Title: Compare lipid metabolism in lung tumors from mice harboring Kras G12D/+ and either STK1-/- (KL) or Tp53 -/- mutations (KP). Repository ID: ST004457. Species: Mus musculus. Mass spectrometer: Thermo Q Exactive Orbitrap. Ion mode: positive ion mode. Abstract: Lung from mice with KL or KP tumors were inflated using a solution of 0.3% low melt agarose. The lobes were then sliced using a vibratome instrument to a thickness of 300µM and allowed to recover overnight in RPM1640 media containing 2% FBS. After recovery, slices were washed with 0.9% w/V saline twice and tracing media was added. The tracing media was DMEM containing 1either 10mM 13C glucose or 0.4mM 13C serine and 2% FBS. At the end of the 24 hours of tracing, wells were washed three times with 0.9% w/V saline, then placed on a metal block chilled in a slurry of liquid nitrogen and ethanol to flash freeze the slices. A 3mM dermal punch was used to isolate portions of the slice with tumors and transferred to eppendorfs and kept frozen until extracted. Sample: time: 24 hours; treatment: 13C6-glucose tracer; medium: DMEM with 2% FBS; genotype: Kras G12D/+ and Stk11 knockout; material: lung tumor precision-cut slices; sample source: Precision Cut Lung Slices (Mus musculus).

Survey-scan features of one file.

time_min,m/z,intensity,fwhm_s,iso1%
11.36,856.594,7.5e5,6,-
11.36,1550.086,7.1e5,3,-
11.37,1505.077,4.7e6,5,97
11.37,736.490,3.4e6,5,44
11.37,1488.081,3.3e6,5,-
11.37,1529.078,3.1e6,5,111
11.37,782.570,2.4e6,5,-
11.37,656.560,2.4e6,9,-
11.37,765.537,1.6e6,8,-
11.37,1471.104,1.5e6,5,84
11.37,1475.118,1.5e6,6,56
11.37,616.578,1.2e6,7,-
11.37,838.594,1.1e6,6,51
11.37,1587.081,9.3e5,5,69
11.37,1491.092,8.2e5,4,-
11.37,1611.083,7.7e5,4,127
11.37,1495.104,6.3e5,4,-
11.38,930.606,4.6e6,6,69
11.38,913.580,2.9e6,6,64
11.38,753.523,2.6e6,9,-
11.38,766.577,2.2e6,6,-
11.38,813.573,1.9e6,4,34
11.38,933.616,1.9e6,6,57
11.38,809.587,9.5e5,3,-
11.38,533.403,9.2e5,4,-
11.38,658.566,8.3e5,8,-
11.38,797.591,7.9e5,8,-
11.38,613.568,6.2e5,4,-
11.39,736.583,7.2e6,5,39
11.39,753.573,5.6e6,5,-
11.39,796.549,2.1e6,5,51
11.39,916.589,1.4e6,5,43
11.39,674.560,1.1e6,4,-
11.39,676.566,9.7e5,5,-
11.39,675.564,8.4e5,4,-
11.39,526.292,7.2e5,7,-
11.39,822.528,6.8e5,12,-
11.39,829.598,6.5e5,5,-
11.39,1499.120,6.4e5,5,-
11.40,712.491,5.7e6,6,56
11.40,715.501,2.6e6,5,-
11.40,1394.058,1.3e6,5,64
11.40,672.554,1.0e6,4,-
11.40,763.605,8.4e5,5,52
11.40,848.581,7.6e5,4,-
11.40,721.644,7.5e5,7,-
11.40,1478.127,7.0e5,6,-
11.40,802.594,6.6e5,12,-
11.40,671.551,6.2e5,4,-
11.40,853.599,6.2e5,8,-
11.41,752.519,6.0e6,9,-
11.41,691.501,4.0e6,6,37
11.41,738.542,2.5e6,7,55
11.41,715.575,1.8e6,6,34
11.41,834.525,1.6e6,9,53
11.41,694.479,1.6e6,6,36
11.41,923.637,7.1e5,4,-
11.41,725.535,6.8e5,4,-
11.41,701.534,6.7e5,5,-
11.42,1534.083,4.4e6,6,109
11.42,814.594,2.4e6,5,43
11.42,657.564,9.4e5,9,-
11.42,698.556,8.9e5,4,-
11.42,826.536,8.5e5,5,63
11.42,827.593,7.7e5,6,-
11.42,699.528,7.7e5,5,-
11.42,817.605,6.2e5,4,-
11.42,594.544,1.0e6,5,-
11.42,771.516,7.7e5,5,-
11.42,796.511,6.4e5,7,-
11.43,591.534,4.4e6,5,35
11.43,785.605,3.6e6,5,52
11.43,784.584,2.5e6,4,44
11.43,534.488,1.6e6,5,37
11.43,540.535,8.8e5,6,-
11.43,670.547,8.2e5,5,-
11.44,653.550,7.1e6,9,46
11.44,516.425,3.4e6,4,32
11.44,763.547,6.7e5,4,-
11.45,564.429,2.7e6,4,33
11.45,811.579,1.8e6,6,-
11.45,824.580,1.6e6,10,61
11.45,634.567,1.2e6,5,-
11.46,889.579,6.7e6,5,-
11.46,842.589,5.0e6,4,48
11.46,632.560,3.6e6,4,46
11.46,1448.067,3.2e6,5,87
11.46,909.616,2.5e6,4,-
11.46,892.590,1.9e6,4,57
11.46,825.563,1.7e6,4,58
11.46,729.574,1.4e6,4,-
11.46,777.563,1.4e6,4,-
11.46,848.610,1.2e6,4,51
11.46,728.571,1.1e6,4,-
11.46,1522.082,9.6e5,5,99
11.46,741.541,9.3e5,4,-
11.46,850.590,9.0e5,9,-
11.46,858.524,8.9e5,9,-
11.46,1255.788,8.7e5,5,-
11.46,845.599,8.3e5,5,-
11.47,1510.083,4.2e6,5,83
11.47,1563.110,1.9e6,5,75
11.47,835.621,1.6e6,4,42
11.47,802.534,1.4e6,3,51
11.47,795.602,7.9e5,3,-
11.47,735.593,7.6e5,4,-
11.47,1501.093,7.6e5,7,100
11.47,849.585,7.3e5,9,-
11.47,732.583,7.0e5,3,-
11.47,868.605,6.9e5,5,-
11.48,1536.097,5.0e6,5,101
11.48,1474.083,3.3e6,4,119
11.48,1560.098,3.0e6,4,89
11.48,688.527,2.7e6,6,39
11.48,646.581,2.4e6,4,42
11.48,691.574,1.3e6,5,47
11.48,769.597,1.2e6,3,-
11.48,1542.118,1.0e6,4,76
11.48,1584.098,9.4e5,7,-
11.48,1568.085,7.0e5,6,-
11.48,1608.099,6.9e5,6,91
11.48,747.563,6.8e5,3,-
11.49,1512.097,7.0e6,4,125
11.49,1498.082,1.3e6,11,113
11.49,1482.120,8.6e5,4,-
11.49,881.577,3.1e6,5,46
11.49,1540.112,3.0e6,5,-
11.49,897.584,2.4e6,5,50
11.49,764.556,7.9e5,4,-
11.49,1635.117,7.4e5,4,-
11.50,1515.108,6.7e6,5,71
11.50,741.515,5.6e6,4,48
11.50,637.555,2.0e6,4,52
11.50,1507.119,2.0e6,4,119
11.50,1581.136,1.2e6,3,108
11.50,1446.090,1.1e6,4,71
11.50,1427.139,1.1e6,2,-
11.50,762.600,9.0e5,6,-
11.50,1458.107,8.7e5,2,-
11.50,1503.111,7.6e5,3,-
11.50,676.490,7.4e5,4,-
11.51,681.523,3.9e6,4,38
11.51,1393.109,1.4e6,3,103
11.51,746.533,1.3e6,4,-
11.51,1444.085,1.1e6,5,-
11.51,818.592,1.1e6,5,-
11.51,731.668,1.1e6,4,-
11.51,1481.113,6.6e5,4,-
11.52,712.525,7.1e6,4,34
11.52,717.514,4.9e6,4,-
11.52,719.626,2.6e6,4,42
11.52,1441.073,1.9e6,4,70
11.52,776.579,1.7e6,5,45
11.52,636.496,1.5e6,4,47
11.52,723.639,1.5e6,3,-
11.52,729.659,1.3e6,4,-
11.52,1418.180,1.1e6,2,-
11.52,779.588,8.5e5,5,-
11.52,1431.088,7.0e5,3,100
11.52,864.639,6.7e5,3,-
11.52,1417.178,6.2e5,2,-
11.53,857.578,5.9e6,4,46
11.53,709.593,3.9e6,4,38
11.53,1557.134,2.2e6,3,103
11.53,1533.136,1.0e6,3,117
11.54,873.583,2.5e6,4,48
11.54,1424.066,2.4e6,6,61
11.54,613.555,2.2e6,5,45
11.54,1428.168,2.1e6,3,50
11.54,1610.111,6.8e5,7,-
11.55,1424.155,4.5e6,3,62
11.55,661.527,3.0e6,6,39
11.55,1417.133,1.8e6,3,110
11.55,579.534,1.4e6,3,-
11.55,1437.199,1.2e6,3,101
11.55,682.561,1.1e6,5,-
11.55,1586.106,6.2e5,6,113
11.56,795.603,3.1e6,5,61
11.56,700.573,2.6e6,6,57
11.56,688.581,2.0e6,4,-
11.56,793.596,2.0e6,7,69
11.56,1562.106,1.6e6,5,-
11.56,795.562,1.5e6,5,-
11.56,789.583,1.4e6,4,-
11.56,791.589,1.3e6,6,-
11.56,582.544,1.3e6,5,-
11.56,762.542,1.1e6,5,-
11.56,768.593,9.8e5,9,-
11.56,1515.183,1.0e6,6,-
11.56,1479.141,7.5e5,2,-
11.56,1421.039,6.7e5,7,-
11.57,1436.068,5.5e6,7,76
11.57,1434.050,1.1e6,7,-
11.57,765.583,9.7e5,7,-
11.58,797.609,2.4e6,5,37
11.58,1454.208,2.1e6,4,84
11.58,771.603,2.0e6,7,-
11.58,1494.112,1.7e6,8,122
11.58,882.605,1.6e6,6,-
11.58,1470.110,1.1e6,3,-
11.58,767.589,9.2e5,7,-
11.58,1396.073,8.1e5,4,-
11.59,1452.202,2.4e6,5,-
11.59,1451.199,1.7e6,6,-
11.59,1508.157,1.2e6,3,81
11.59,1512.172,1.1e6,7,112
11.60,520.508,1.6e6,9,-
11.60,812.522,1.2e6,6,79
11.60,792.592,1.1e6,8,-
11.60,868.589,6.3e5,5,-
11.61,772.548,1.4e6,5,-
11.61,865.579,1.0e6,7,-
11.61,885.615,8.7e5,4,-
11.62,1449.190,1.8e6,6,119
11.62,1435.052,1.4e6,6,-
11.62,1518.072,1.4e6,6,70
11.62,688.491,7.8e5,6,-
11.63,670.480,2.5e6,7,56
11.63,1453.204,1.7e6,5,-
11.63,772.606,1.1e6,13,-
11.63,1444.036,3.1e6,4,97
11.63,1450.083,2.7e6,4,92
11.63,704.523,2.5e6,6,42
11.63,773.610,2.3e6,3,-
11.63,667.501,2.2e6,4,-
11.63,536.165,1.6e6,3,-
11.63,751.549,1.4e6,4,-
11.63,753.556,1.2e6,4,-
11.63,1471.094,9.8e5,3,-
11.63,790.549,9.6e5,3,-
11.63,629.549,7.5e5,3,-
11.63,915.595,6.9e5,3,-
11.64,788.521,7.0e6,4,45
11.64,720.495,6.5e6,4,42
11.64,741.515,6.0e6,5,44
11.64,714.542,4.7e6,6,35
11.64,771.563,3.0e6,6,48
11.64,655.565,2.4e6,3,52
11.64,736.584,2.3e6,2,-
11.64,1483.093,2.0e6,3,105
11.64,717.517,1.9e6,4,-
11.64,769.596,1.4e6,7,74
11.64,1475.086,1.3e6,6,-
11.64,1453.094,1.3e6,4,-
11.64,755.562,9.1e5,2,-
11.64,676.529,8.7e5,3,-
11.64,658.575,8.6e5,3,-
11.64,1565.130,8.1e5,3,-
11.64,763.510,7.3e5,4,-
11.65,608.560,6.4e6,4,34
11.65,777.563,5.6e6,3,44
11.65,664.490,5.1e6,4,35
11.65,838.559,4.7e6,5,49
11.65,791.531,2.7e6,3,35
11.65,800.610,2.4e6,3,45
11.65,880.584,2.0e6,4,56
11.65,932.621,1.7e6,4,-
11.65,766.591,1.2e6,5,-
11.65,622.606,1.1e6,4,-
11.65,762.572,1.0e6,5,-
11.65,702.507,8.4e5,3,-
11.65,904.590,8.3e5,3,-
11.66,1512.098,5.8e6,6,101
11.66,543.547,3.6e6,4,41
11.66,767.530,1.9e6,4,-
11.66,678.543,1.8e6,3,49
11.66,1467.182,1.6e6,2,-
11.66,657.235,8.8e5,4,-
11.67,764.521,7.2e6,4,-
11.67,696.496,7.1e6,4,50
11.67,1448.116,4.8e6,4,111
11.67,814.558,2.4e6,10,-
11.67,1470.192,1.6e6,3,-
11.67,748.548,1.3e6,4,-
11.67,818.568,1.2e6,3,-
11.67,672.495,1.2e6,5,-
11.67,1542.128,8.3e5,3,141
11.68,525.536,5.6e6,4,34
11.68,1435.120,4.3e6,3,87
11.68,716.557,4.2e6,7,-
11.68,518.492,3.7e6,3,-
11.68,740.521,3.6e6,5,-
11.68,1463.167,2.9e6,5,-
11.68,1509.109,1.9e6,4,110
11.68,1519.131,1.6e6,5,-
11.68,1470.051,1.6e6,5,74
11.68,723.516,1.6e6,4,-
11.68,1477.099,1.3e6,4,-
11.68,1428.042,1.2e6,3,122
11.70,754.626,6.4e6,7,-
11.70,536.503,2.7e6,6,-
11.70,1544.085,9.9e5,7,-
11.70,1471.193,9.3e5,3,-
11.70,767.669,1.3e6,3,-
11.71,519.496,1.3e6,4,-
11.73,1488.179,3.5e6,6,142
11.73,708.599,2.3e6,5,-
11.73,741.525,1.4e6,6,-
11.73,1571.105,7.6e5,5,-
11.74,715.623,2.3e6,5,62
11.74,746.511,1.2e6,9,-
11.75,770.569,2.7e6,6,-
11.75,719.638,2.3e6,5,-
11.75,815.559,1.7e6,13,-
11.75,1545.093,1.0e6,8,-
11.76,713.617,1.8e6,6,-
11.76,520.508,1.0e6,3,-
11.76,701.543,8.7e5,6,-
11.76,856.583,2.2e6,8,57
11.76,790.574,2.0e6,6,-
11.76,698.511,1.8e6,6,-
11.76,745.557,1.7e6,5,-
11.77,693.516,6.9e6,5,38
11.77,770.509,2.0e6,8,-
11.77,702.546,1.9e6,4,-
11.77,794.569,1.9e6,10,-
11.77,717.561,1.9e6,8,-
11.77,789.546,1.3e6,5,-
11.77,728.611,9.9e5,5,-
11.78,704.557,2.2e6,4,-
11.78,1522.105,1.8e6,4,-
11.78,795.571,1.6e6,5,-
11.78,703.550,1.6e6,5,-
11.78,1498.120,1.3e6,4,-
11.78,549.487,1.3e6,6,-
11.78,707.565,1.2e6,4,-
11.79,822.599,4.0e6,4,40
11.79,832.584,2.7e6,6,-
11.79,771.571,1.6e6,5,-
11.79,773.578,1.0e6,7,-
11.80,717.590,4.8e6,4,44
11.80,1496.066,4.4e6,4,92
11.80,1549.152,3.0e6,3,115
11.81,1512.099,7.1e6,5,105
11.81,814.593,4.5e6,4,-
11.81,1511.151,1.9e6,4,107
11.81,1623.168,1.7e6,3,-
11.81,831.560,1.6e6,3,-
11.81,727.576,1.3e6,10,-
11.82,1624.170,2.7e6,3,100
11.82,1621.160,1.6e6,3,-
11.82,792.566,9.2e5,5,-
11.83,1452.097,6.2e6,7,80
11.83,1472.065,1.1e6,3,-
11.83,1489.102,3.5e6,4,-
11.83,1601.174,2.6e6,3,88
11.83,734.599,1.8e6,3,-
11.84,804.550,5.1e6,5,49
11.84,1573.091,4.7e6,3,43
11.84,1570.082,3.2e6,3,128
11.84,728.579,2.8e6,3,-
11.84,730.587,2.0e6,5,-
11.84,623.502,1.4e6,13,-
11.85,1494.127,7.2e6,9,-
11.85,792.602,5.8e6,6,-
11.85,735.603,2.7e6,4,66
11.85,726.573,2.1e6,3,-
11.85,1573.160,2.0e6,6,85
11.85,1596.158,1.9e6,4,-
11.85,773.551,1.9e6,2,59
11.85,1599.167,1.5e6,3,105
11.85,1488.147,1.1e6,3,-
11.85,739.615,8.3e5,3,-
11.86,1546.083,7.1e6,5,93
11.86,777.565,3.0e6,5,69
11.86,776.561,1.9e6,7,-
11.86,700.575,1.4e6,5,-
11.86,1508.131,1.1e6,6,-
11.87,731.590,2.0e6,6,-
11.87,866.625,1.4e6,10,66
11.87,1552.104,1.3e6,3,-
11.88,791.598,5.9e6,6,-
11.88,1549.096,5.5e6,12,82
11.88,1552.171,4.3e6,5,122
11.88,779.572,4.1e6,7,53
11.88,1575.167,2.5e6,5,104
11.88,802.635,1.7e6,3,-
11.88,1536.132,1.3e6,4,-
11.88,1537.199,1.1e6,6,-
11.88,1504.072,1.1e6,3,-
11.89,766.595,6.9e6,7,-
11.89,1448.105,5.6e6,5,88
11.89,1472.105,4.6e6,4,64
11.89,1527.167,4.0e6,5,138
11.89,1480.074,3.0e6,5,-
11.89,1526.161,2.3e6,5,-
11.89,1583.195,2.2e6,8,-
11.89,1423.093,9.9e5,5,-
11.90,724.518,2.3e6,3,-
11.90,698.569,1.7e6,5,-
11.90,1536.198,2.2e6,5,-
11.90,816.589,1.2e6,8,-
11.90,1535.125,1.2e6,5,-
11.91,1481.077,2.3e6,6,-
11.91,1457.142,9.7e5,3,-
11.92,1474.122,5.0e6,9,-
11.92,599.503,3.1e6,6,52
11.92,1537.136,1.3e6,7,-
11.92,773.529,1.3e6,5,-
11.92,1438.025,9.7e5,4,-
